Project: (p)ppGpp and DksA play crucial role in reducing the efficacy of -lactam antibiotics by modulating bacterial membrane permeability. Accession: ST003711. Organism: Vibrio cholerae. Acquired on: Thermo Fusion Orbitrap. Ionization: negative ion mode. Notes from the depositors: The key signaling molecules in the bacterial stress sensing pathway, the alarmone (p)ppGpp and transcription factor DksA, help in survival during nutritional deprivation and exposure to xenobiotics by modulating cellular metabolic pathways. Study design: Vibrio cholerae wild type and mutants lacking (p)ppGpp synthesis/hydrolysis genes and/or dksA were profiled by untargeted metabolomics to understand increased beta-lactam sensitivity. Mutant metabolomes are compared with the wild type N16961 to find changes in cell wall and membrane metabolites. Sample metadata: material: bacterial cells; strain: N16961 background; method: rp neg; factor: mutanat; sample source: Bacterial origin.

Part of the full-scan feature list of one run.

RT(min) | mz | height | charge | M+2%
6.10 | 284.925 | 3.4e3 | - | -
6.10 | 191.931 | 3.3e3 | - | -
6.10 | 385.939 | 2.7e3 | - | -
6.13 | 271.929 | 3.5e3 | - | -
6.13 | 403.879 | 3.4e3 | - | -
6.13 | 233.004 | 3.3e3 | - | -
6.13 | 299.016 | 3.1e3 | - | -
6.16 | 197.043 | 3.2e4 | - | -
6.16 | 164.927 | 2.2e4 | - | -
6.16 | 214.033 | 1.1e4 | - | -
6.16 | 136.863 | 6.3e3 | - | -
6.16 | 141.019 | 3.4e3 | - | -
6.16 | 622.879 | 3.1e3 | - | -
6.16 | 189.077 | 2.9e3 | - | -
6.19 | 116.035 | 2.9e4 | - | -
6.19 | 115.015 | 4.8e3 | - | -
6.19 | 262.912 | 3.3e3 | - | -
6.19 | 139.015 | 2.9e3 | - | -
6.22 | 101.024 | 3.5e4 | - | -
6.22 | 352.988 | 3.8e3 | - | -
6.22 | 126.881 | 3.4e3 | - | -
6.22 | 146.944 | 3.3e3 | - | -
6.22 | 272.981 | 2.8e3 | - | -
6.22 | 145.950 | 2.4e3 | - | -
6.25 | 90.993 | 1.7e4 | - | -
6.25 | 201.077 | 7.9e3 | - | -
6.25 | 528.843 | 4.2e3 | - | -
6.25 | 242.888 | 4.1e3 | - | -
6.25 | 159.982 | 3.3e3 | - | -
6.28 | 91.235 | 7.8e3 | - | -
6.28 | 90.773 | 6.5e3 | - | -
6.28 | 171.103 | 5.7e3 | - | -
6.28 | 498.916 | 4.7e3 | - | -
6.28 | 476.875 | 4.4e3 | - | -
6.28 | 254.990 | 4.0e3 | - | -
6.28 | 393.850 | 3.4e3 | - | -
6.28 | 198.936 | 3.4e3 | - | -
6.31 | 430.012 | 6.4e3 | - | -
6.31 | 143.108 | 5.3e3 | - | -
6.31 | 365.889 | 4.0e3 | - | -
6.31 | 456.878 | 3.9e3 | - | -
6.31 | 342.897 | 3.4e3 | - | -
6.31 | 198.923 | 3.2e3 | - | -
6.34 | 385.939 | 3.5e3 | - | -
6.37 | 113.061 | 7.0e3 | - | -
6.37 | 136.863 | 5.9e3 | - | -
6.37 | 249.905 | 5.0e3 | - | -
6.37 | 191.855 | 4.3e3 | - | -
6.37 | 464.879 | 4.1e3 | - | -
6.37 | 306.924 | 3.8e3 | - | -
6.37 | 139.040 | 3.5e3 | - | -
6.37 | 250.145 | 3.3e3 | - | -
6.40 | 91.014 | 1.7e4 | - | -
6.40 | 199.098 | 6.3e3 | - | -
6.40 | 193.952 | 5.0e3 | - | -
6.40 | 90.953 | 4.2e3 | - | -
6.40 | 173.118 | 4.0e3 | - | -
6.40 | 595.860 | 4.0e3 | - | -
6.40 | 150.947 | 3.5e3 | - | -
6.40 | 131.980 | 3.0e3 | - | -
6.40 | 122.894 | 3.0e3 | - | -
6.43 | 227.013 | 1.8e4 | - | -
6.43 | 141.868 | 3.7e3 | - | -
6.43 | 146.983 | 3.7e3 | - | -
6.43 | 269.212 | 3.7e3 | - | -
6.43 | 191.932 | 3.4e3 | - | -
6.43 | 297.901 | 3.2e3 | - | -
6.46 | 447.919 | 4.4e3 | - | -
6.46 | 169.087 | 3.8e3 | - | -
6.46 | 279.867 | 3.5e3 | - | -
6.46 | 433.837 | 3.5e3 | - | -
6.46 | 154.996 | 3.1e3 | - | -
6.49 | 832.077 | 1.9e4 | - | -
6.49 | 415.535 | 1.7e4 | - | -
6.49 | 850.088 | 1.5e4 | - | -
6.49 | 90.995 | 1.1e4 | - | -
6.49 | 114.990 | 8.9e3 | - | -
6.49 | 162.940 | 6.5e3 | - | -
6.49 | 430.012 | 4.5e3 | - | -
6.49 | 381.868 | 3.0e3 | - | -
6.52 | 584.174 | 4.6e3 | - | -
6.52 | 107.994 | 4.2e3 | - | -
6.52 | 142.992 | 3.7e3 | - | -
6.52 | 511.792 | 3.7e3 | - | -
6.52 | 456.879 | 3.5e3 | - | -
6.52 | 621.862 | 3.1e3 | - | -
6.52 | 186.929 | 3.1e3 | - | -
6.52 | 185.911 | 2.9e3 | - | -
6.52 | 169.834 | 2.5e3 | - | -
6.55 | 280.938 | 7.0e3 | - | -
6.55 | 222.950 | 6.0e3 | - | -
6.55 | 345.894 | 5.1e3 | - | -
6.55 | 401.852 | 4.1e3 | - | -
6.55 | 234.912 | 3.7e3 | - | -
6.55 | 365.849 | 3.6e3 | - | -
6.55 | 588.825 | 3.3e3 | - | -
6.55 | 320.904 | 3.2e3 | - | -
6.55 | 135.031 | 3.2e3 | - | -
6.55 | 141.019 | 3.1e3 | - | -
6.55 | 235.909 | 2.7e3 | - | -
